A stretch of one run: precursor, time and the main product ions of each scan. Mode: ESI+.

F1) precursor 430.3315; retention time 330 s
strong (>30%): 110.0687 153.0930 166.0909 167.0912 180.1001 236.1210 279.1301 293.1908 343.1687 430.3378

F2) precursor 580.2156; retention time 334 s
strong (>30%): 167.0717 180.1015 252.0996 253.0981 300.1606 311.1723 312.1772 345.2008
medium (5-30%): 251.1263 303.1686

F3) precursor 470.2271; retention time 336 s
strong (>30%): 345.1436 346.1468
medium (5-30%): 180.1003 347.1486
weak (<5%): 138.0543 166.0479 266.1165 327.1364 343.1637 470.2227

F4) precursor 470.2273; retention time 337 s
strong (>30%): 345.1433
medium (5-30%): 180.1003 267.1075 317.1526 343.1647 346.1482 347.1460
weak (<5%): 120.0822 166.0501 327.1287

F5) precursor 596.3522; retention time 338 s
strong (>30%): 166.0863 180.0989 299.1753 300.1765 301.1837 344.1712 345.1784 470.2629 471.2693 593.3199

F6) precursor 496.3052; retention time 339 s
strong (>30%): 180.1009 396.3216 414.3355 416.3499 496.3095
medium (5-30%): 374.1850 397.3309 415.3390 417.2213 417.3519

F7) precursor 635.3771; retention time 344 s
strong (>30%): 329.1829
medium (5-30%): 180.1035 330.1859 343.1638
weak (<5%): 128.0721 166.0841 303.1742 345.1604 462.2021

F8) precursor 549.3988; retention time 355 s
strong (>30%): 299.1744 300.1824 531.3902 547.3531 549.3992
medium (5-30%): 175.1167 180.1024 423.2484 424.2567 532.3916

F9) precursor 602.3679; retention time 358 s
strong (>30%): 602.3645
medium (5-30%): 166.0819 180.1017 277.1625 287.1804 303.1651 466.3084 573.3636 600.2563 600.3260

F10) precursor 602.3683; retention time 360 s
strong (>30%): 180.1013 584.3598 602.3627
medium (5-30%): 303.1692 480.2101 481.2171 582.2673 585.3920 587.2782 587.3109

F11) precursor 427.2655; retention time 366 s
strong (>30%): 427.2668
medium (5-30%): 137.0558 166.0856 168.1016 180.0755 180.1036 197.1279 278.2110 317.1475 342.1827

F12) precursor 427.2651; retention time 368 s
strong (>30%): 427.2655
medium (5-30%): 166.0856 180.1003 185.1311 206.1159 234.1057 249.1087 279.0619 343.1604 361.0712

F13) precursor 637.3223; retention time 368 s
strong (>30%): 180.1021 303.1698 347.1604
medium (5-30%): 181.1044 304.1742 343.1638 344.1725 348.1650 468.2455 512.2421

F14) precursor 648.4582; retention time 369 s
strong (>30%): 223.1430
medium (5-30%): 164.1075 180.1023 222.1616 224.1470 388.2824 390.2976 396.2892 558.4222 648.4581

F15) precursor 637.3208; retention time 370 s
strong (>30%): 180.1002 303.1712 343.1645 347.1598
medium (5-30%): 120.0810 148.0785 181.1025 293.1889 344.1713 468.2437

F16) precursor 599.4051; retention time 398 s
strong (>30%): 299.1367 599.4041
medium (5-30%): 180.1019 181.1005 285.1232 300.1394 471.2804 581.3919 582.3994 596.3456

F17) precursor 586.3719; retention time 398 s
strong (>30%): 180.1010 586.3729
medium (5-30%): 178.0840 215.1391 297.1307 343.1657 549.3726 566.3535 568.3656 572.2154

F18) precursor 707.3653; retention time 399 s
strong (>30%): 290.0994 455.1812 456.1855 580.2617 581.2696 582.2795 705.3445 707.3661
medium (5-30%): 457.1944 583.2751

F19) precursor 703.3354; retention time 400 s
strong (>30%): 455.1802 456.1849 578.2503 580.2631
medium (5-30%): 180.1017 284.1391 453.1653 454.1710 581.2640 703.3290

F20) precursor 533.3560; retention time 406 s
strong (>30%): 390.2994 497.3370 498.3424 515.3489 516.3448 533.3582
medium (5-30%): 180.0974 399.3239 416.2571 499.3211

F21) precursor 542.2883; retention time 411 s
strong (>30%): 162.1120
medium (5-30%): 163.1156 339.1736 420.2250 483.2170
weak (<5%): 164.1143 362.2213 377.2444 421.2349 484.2175

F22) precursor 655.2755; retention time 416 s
strong (>30%): 655.2752
medium (5-30%): 180.1014 238.1055
weak (<5%): 240.1142 293.1844 325.1453 343.1646 390.3045 484.2458 596.2621

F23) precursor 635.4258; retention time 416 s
strong (>30%): 345.1437 390.2992 635.4250
medium (5-30%): 180.1012 346.1480 391.2993 510.2256 545.3959 546.3932 617.4126

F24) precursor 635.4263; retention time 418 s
strong (>30%): 345.1447 390.2991 545.3963 635.4243
medium (5-30%): 180.1011 246.1324 303.1696 346.1488 391.3001 510.2241

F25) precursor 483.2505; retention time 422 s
strong (>30%): 162.1119
medium (5-30%): 163.1142 424.1765
weak (<5%): 103.0385 322.1441 340.1545

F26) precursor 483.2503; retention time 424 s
strong (>30%): 162.1115
medium (5-30%): 163.1160 424.1779 467.3344
weak (<5%): 103.0369 120.0837 181.1016 322.1463 411.2820 446.3081

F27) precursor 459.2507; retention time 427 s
strong (>30%): 162.1121
medium (5-30%): 147.1189 163.1142 298.1472 400.1805 401.1778
weak (<5%): 103.0382 270.1557 299.1538 316.1558

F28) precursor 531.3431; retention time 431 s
strong (>30%): 513.3311 531.3403
medium (5-30%): 126.0935 171.1183 176.0967 180.0968 493.1789 511.2005 514.3287 529.3615

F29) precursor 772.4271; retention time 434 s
strong (>30%): 180.1013 303.1700 357.1797 482.2650
medium (5-30%): 181.1047 304.1729 345.1836 358.1829 525.3035 647.3427

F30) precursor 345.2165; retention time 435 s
strong (>30%): 146.0594 219.0756 284.1992 285.1964 345.2166
medium (5-30%): 162.0557 172.0387 184.0739 187.0851 286.1982

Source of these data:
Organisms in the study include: Homo sapiens, Rattus norvegicus
Acquired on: maXis
Preparation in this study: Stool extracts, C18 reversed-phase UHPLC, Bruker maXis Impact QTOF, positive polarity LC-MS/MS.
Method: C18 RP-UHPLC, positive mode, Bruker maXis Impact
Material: stool
Dataset: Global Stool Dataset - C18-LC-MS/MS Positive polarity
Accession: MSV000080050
